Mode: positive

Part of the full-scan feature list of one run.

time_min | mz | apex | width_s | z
16.24 | 184.961 | 3.1e5 | 32 | -
16.24 | 283.263 | 2.8e5 | 154 | -
16.24 | 202.996 | 2.3e5 | 47 | -
16.24 | 344.093 | 2.2e5 | 25 | -
16.24 | 239.225 | 1.7e5 | 28 | -
16.29 | 204.967 | 8.5e5 | 28 | -
16.29 | 225.987 | 6.6e5 | 16 | -
16.29 | 186.981 | 5.9e5 | 76 | -
16.29 | 189.980 | 4.6e5 | 41 | -
16.29 | 199.975 | 4.5e5 | 91 | -
16.29 | 230.982 | 3.2e5 | 104 | -
16.29 | 261.017 | 2.9e5 | 135 | -
16.29 | 204.966 | 2.6e5 | 47 | -
16.29 | 181.978 | 2.3e5 | 22 | -
16.29 | 320.874 | 2.1e5 | 79 | -
16.29 | 195.912 | 1.8e5 | 69 | -
16.34 | 262.987 | 9.2e5 | 25 | -
16.34 | 368.264 | 7.8e5 | 19 | -
16.34 | 351.238 | 6.1e5 | 16 | -
16.34 | 257.968 | 4.9e5 | 54 | -
16.34 | 271.964 | 3.0e5 | 44 | -
16.34 | 238.935 | 2.6e5 | 22 | -
16.34 | 304.175 | 2.3e5 | 60 | -
16.34 | 170.980 | 1.7e5 | 28 | -
16.39 | 184.985 | 8.7e5 | 35 | -
16.39 | 245.993 | 7.4e5 | 19 | -
16.39 | 154.990 | 6.4e5 | 35 | -
16.39 | 207.159 | 5.7e5 | 139 | -
16.39 | 158.961 | 5.4e5 | 57 | -
16.39 | 312.970 | 5.1e5 | 95 | -
16.39 | 279.159 | 4.1e5 | 88 | -
16.39 | 200.996 | 4.0e5 | 19 | -
16.39 | 113.992 | 3.8e5 | 16 | -
16.39 | 211.004 | 3.6e5 | 44 | -
16.39 | 224.186 | 3.5e5 | 16 | -
16.39 | 232.980 | 2.9e5 | 95 | -
16.39 | 251.185 | 2.8e5 | 69 | -
16.39 | 215.125 | 2.5e5 | 85 | -
16.39 | 180.990 | 2.5e5 | 38 | -
16.39 | 156.990 | 2.3e5 | 50 | -
